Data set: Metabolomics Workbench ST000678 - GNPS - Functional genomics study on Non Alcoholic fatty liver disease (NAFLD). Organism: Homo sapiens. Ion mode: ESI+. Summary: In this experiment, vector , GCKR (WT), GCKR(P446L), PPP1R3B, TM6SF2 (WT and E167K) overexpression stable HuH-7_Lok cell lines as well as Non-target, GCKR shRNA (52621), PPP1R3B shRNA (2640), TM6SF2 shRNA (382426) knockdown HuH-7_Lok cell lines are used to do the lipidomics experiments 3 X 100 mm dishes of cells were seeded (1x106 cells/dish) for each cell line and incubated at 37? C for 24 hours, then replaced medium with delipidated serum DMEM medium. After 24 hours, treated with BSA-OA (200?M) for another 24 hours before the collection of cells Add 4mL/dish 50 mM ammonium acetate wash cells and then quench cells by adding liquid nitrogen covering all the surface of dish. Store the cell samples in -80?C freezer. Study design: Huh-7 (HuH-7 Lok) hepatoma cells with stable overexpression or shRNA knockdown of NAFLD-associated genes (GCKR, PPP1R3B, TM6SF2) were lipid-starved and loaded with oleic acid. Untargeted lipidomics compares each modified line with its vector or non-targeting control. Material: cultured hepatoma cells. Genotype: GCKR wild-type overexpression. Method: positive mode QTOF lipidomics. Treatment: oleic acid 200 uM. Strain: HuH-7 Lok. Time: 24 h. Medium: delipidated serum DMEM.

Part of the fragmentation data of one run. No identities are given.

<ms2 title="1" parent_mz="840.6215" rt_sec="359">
<mzs>184.071 653.545 654.557 655.546 757.555 782.566 782.654 840.623</mzs>
<intensities>10 1 2 5 3 100 1 19</intensities>
</ms2>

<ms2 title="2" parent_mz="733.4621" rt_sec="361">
<mzs>86.097 124.999 184.072 185.075 496.340 497.342 550.490 731.219</mzs>
<intensities>3 8 100 44 2 3 2 13</intensities>
</ms2>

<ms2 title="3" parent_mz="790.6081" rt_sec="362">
<mzs>184.072 369.352 404.390 605.539 649.510 732.554 790.606</mzs>
<intensities>13 3 1 1 3 100 19</intensities>
</ms2>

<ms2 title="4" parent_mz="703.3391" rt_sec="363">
<mzs>124.998 184.073 561.476 561.496 562.490 685.549</mzs>
<intensities>2 100 3 3 63 2</intensities>
</ms2>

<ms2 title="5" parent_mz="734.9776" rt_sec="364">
<mzs>86.098 125.000 184.073 185.076 186.078 720.551 732.550</mzs>
<intensities>2 4 100 30 13 2 2</intensities>
</ms2>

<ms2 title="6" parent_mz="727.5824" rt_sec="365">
<mzs>146.981 522.528 544.505 585.492 586.488 668.497 705.597</mzs>
<intensities>3 4 48 7 41 100 3</intensities>
</ms2>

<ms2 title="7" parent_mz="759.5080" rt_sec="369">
<mzs>86.097 125.000 166.063 184.072 184.966 185.075 495.326 523.357 576.505 757.151</mzs>
<intensities>4 9 2 100 3 41 2 3 3 16</intensities>
</ms2>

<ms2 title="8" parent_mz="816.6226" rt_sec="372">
<mzs>184.073 631.561 675.525 758.569 816.621</mzs>
<intensities>12 2 5 100 25</intensities>
</ms2>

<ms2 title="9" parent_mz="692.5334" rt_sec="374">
<mzs>184.073 549.487 550.491 551.494 692.531</mzs>
<intensities>10 10 15 92 100</intensities>
</ms2>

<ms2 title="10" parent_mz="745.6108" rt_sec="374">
<mzs>125.000 170.058 184.072 185.076 311.255 575.518 576.509 602.510 604.527 732.549 743.188</mzs>
<intensities>3 5 100 13 4 8 37 4 7 3 4</intensities>
</ms2>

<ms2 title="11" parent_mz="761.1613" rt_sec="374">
<mzs>86.098 125.000 184.073 185.076 186.077 187.080 619.530 620.539 746.573 758.152 758.569 759.141</mzs>
<intensities>2 4 100 32 17 1 1 2 5 2 5 2</intensities>
</ms2>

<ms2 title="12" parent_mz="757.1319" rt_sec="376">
<mzs>125.003 184.073 185.070 476.299 494.313 496.332 575.540 576.514 603.540 656.277 732.543 733.553 733.581 746.556 754.500 755.534</mzs>
<intensities>6 100 4 5 4 6 6 4 6 13 30 11 11 10 20 30</intensities>
</ms2>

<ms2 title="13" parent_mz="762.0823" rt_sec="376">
<mzs>125.000 184.072 185.076 186.079 187.080 576.490 577.516 599.508 620.540 621.443 746.564 746.591 747.573 747.597 748.582 758.570 759.147 759.574 760.160 760.547 760.575</mzs>
<intensities>4 100 38 27 4 2 24 3 4 2 4 5 6 4 9 26 4 9 3 2 10</intensities>
</ms2>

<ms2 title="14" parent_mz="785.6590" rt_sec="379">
<mzs>86.098 125.000 184.072 185.075 521.345 523.357 602.520 783.083</mzs>
<intensities>3 8 100 43 2 2 2 15</intensities>
</ms2>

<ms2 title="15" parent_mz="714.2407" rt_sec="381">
<mzs>135.111 184.073 266.285 278.283 278.307 313.277 341.303 504.517 516.510 518.529 534.520 573.450 573.489 696.579 696.646</mzs>
<intensities>1 3 2 24 2 5 2 5 15 2 28 1 100 54 2</intensities>
</ms2>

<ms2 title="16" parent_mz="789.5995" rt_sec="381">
<mzs>184.072 185.074 186.079 187.081 219.177 603.538 604.533 611.490 648.508 649.517 731.643 746.491 772.545 772.589 784.576 787.081 788.024 789.593</mzs>
<intensities>6 2 3 1 1 5 43 1 3 28 1 1 1 1 1 1 1 100</intensities>
</ms2>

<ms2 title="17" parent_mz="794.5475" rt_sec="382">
<mzs>184.073 339.288 611.505 625.516 649.519 650.525 651.526 652.527 653.529 735.495 736.580 784.606 785.600 786.600 794.559</mzs>
<intensities>2 2 3 12 2 1 10 6 30 4 1 1 1 1 100</intensities>
</ms2>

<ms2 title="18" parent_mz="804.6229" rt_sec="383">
<mzs>184.073 576.510 649.516 663.526 717.532 746.567 804.614</mzs>
<intensities>18 2 13 2 2 99 100</intensities>
</ms2>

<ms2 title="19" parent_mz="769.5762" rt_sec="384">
<mzs>184.074 339.288 340.293 341.294 342.298 580.536 625.520 626.522 627.525 628.529</mzs>
<intensities>1 3 5 5 2 1 2 24 22 100</intensities>
</ms2>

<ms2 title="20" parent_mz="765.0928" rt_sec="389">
<mzs>164.011 184.074 185.074 186.076 214.082 339.287 478.346 496.336 551.535 579.528 579.580 580.501 580.530 580.556 623.506 624.464 624.502 624.537 625.520 698.487 721.477 722.477 734.532 734.566 735.578 735.591 756.528 756.549 756.572 757.534 757.569 763.155</mzs>
<intensities>2 12 1 2 3 3 2 3 2 41 9 1 32 16 22 2 34 3 100 4 2 7 6 36 15 9 3 12 11 6 7 2</intensities>
</ms2>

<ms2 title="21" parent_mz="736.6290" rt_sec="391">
<mzs>86.098 125.000 184.073 185.076 186.077 497.344 498.347 734.223</mzs>
<intensities>2 6 100 57 30 2 2 9</intensities>
</ms2>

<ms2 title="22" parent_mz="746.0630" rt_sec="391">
<mzs>125.000 184.073 185.077 285.243 311.262 313.277 339.289 549.490 567.511 573.491 574.491 601.516 602.528 603.530 604.529 605.531 697.473 698.484 734.578 735.574 736.571 746.061</mzs>
<intensities>2 100 3 4 4 5 4 16 4 2 3 1 11 17 46 7 5 2 24 24 2 8</intensities>
</ms2>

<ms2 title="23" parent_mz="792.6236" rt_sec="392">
<mzs>184.073 365.305 605.546 606.554 607.557 651.534 734.567</mzs>
<intensities>10 1 2 3 20 100 22</intensities>
</ms2>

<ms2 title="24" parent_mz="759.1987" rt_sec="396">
<mzs>124.998 184.073 185.076 616.530 756.156</mzs>
<intensities>2 100 12 2 2</intensities>
</ms2>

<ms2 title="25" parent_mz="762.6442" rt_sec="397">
<mzs>86.098 125.000 184.072 185.075 186.077 497.340 498.346 760.159</mzs>
<intensities>3 8 100 59 35 2 2 15</intensities>
</ms2>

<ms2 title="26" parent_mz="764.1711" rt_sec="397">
<mzs>125.000 184.073 185.076 186.078 187.080 761.161 761.590 762.596</mzs>
<intensities>4 100 43 36 6 2 2 4</intensities>
</ms2>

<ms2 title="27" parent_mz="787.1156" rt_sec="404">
<mzs>86.098 125.001 166.063 184.073 185.076 504.345 522.356 784.088 785.091</mzs>
<intensities>4 9 2 100 11 2 3 4 3</intensities>
</ms2>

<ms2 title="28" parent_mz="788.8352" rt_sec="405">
<mzs>86.098 125.000 184.073 185.076 186.078 523.359 524.359 786.093</mzs>
<intensities>3 7 100 54 30 3 3 13</intensities>
</ms2>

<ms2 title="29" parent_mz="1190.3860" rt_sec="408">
<mzs>184.071 478.347 749.484 749.508 749.555 760.587 761.590 762.591 774.571 774.600 774.630 775.575 775.608 784.606 786.599 787.575 787.606 787.643 788.594 788.615 797.589 808.577 809.576 809.619 810.586 810.615 832.593 1190.373</mzs>
<intensities>7 1 2 3 2 7 3 2 6 12 4 2 5 2 100 6 9 3 1 2 5 51 6 2 1 2 2 34</intensities>
</ms2>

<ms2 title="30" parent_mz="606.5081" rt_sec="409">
<mzs>81.071 121.105 133.084 135.119 147.118 149.101 149.136 163.145 235.207 239.150 243.210 283.225 285.239 307.228 309.240 311.257 335.254 335.274 337.274 363.275 571.466 571.491 589.477 589.506 606.517</mzs>
<intensities>2 1 1 1 1 1 1 3 3 8 4 8 2 6 31 41 9 5 44 11 30 26 21 11 100</intensities>
</ms2>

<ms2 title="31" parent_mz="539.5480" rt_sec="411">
<mzs>236.237 237.241 252.268 253.273 264.269 265.272 282.280 283.284 491.505 503.503 521.513</mzs>
<intensities>2 2 3 3 35 42 6 5 4 12 100</intensities>
</ms2>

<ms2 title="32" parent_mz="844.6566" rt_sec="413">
<mzs>184.073 703.568 784.525 786.601 844.651</mzs>
<intensities>11 9 1 100 25</intensities>
</ms2>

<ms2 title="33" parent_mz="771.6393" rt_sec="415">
<mzs>184.073 340.298 341.303 342.310 343.315 344.314 627.539 628.540 629.544 630.546</mzs>
<intensities>4 1 3 4 3 2 3 24 21 100</intensities>
</ms2>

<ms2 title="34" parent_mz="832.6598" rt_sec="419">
<mzs>184.073 603.534 604.538 649.529 691.567 745.556 774.601</mzs>
<intensities>13 1 4 1 17 3 100</intensities>
</ms2>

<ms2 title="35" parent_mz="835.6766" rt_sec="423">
<mzs>184.073 630.554 652.535 762.599 775.509 776.532 777.612 817.649 835.666</mzs>
<intensities>22 1 4 1 1 6 1 1 100</intensities>
</ms2>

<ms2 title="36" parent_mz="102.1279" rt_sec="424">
<mzs>57.074 58.065 60.048 60.084 61.075 72.082 74.095 84.082 102.129</mzs>
<intensities>2 3 100 20 2 1 1 4 90</intensities>
</ms2>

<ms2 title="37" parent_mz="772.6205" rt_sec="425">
<mzs>184.073 629.550 630.555 631.557</mzs>
<intensities>10 12 18 100</intensities>
</ms2>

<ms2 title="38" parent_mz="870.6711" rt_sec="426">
<mzs>184.073 729.586 812.619 870.658</mzs>
<intensities>10 5 100 29</intensities>
</ms2>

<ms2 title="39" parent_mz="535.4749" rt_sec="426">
<mzs>252.268 253.271 264.269 265.272 270.278 271.284 282.278 283.282 505.520 517.515 533.818</mzs>
<intensities>9 8 92 100 3 2 11 14 8 25 1</intensities>
</ms2>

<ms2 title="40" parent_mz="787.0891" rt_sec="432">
<mzs>86.096 124.999 184.073 185.076 186.078 522.350 602.529 768.653 769.646 784.094 785.098</mzs>
<intensities>1 2 100 11 1 1 1 2 1 1 1</intensities>
</ms2>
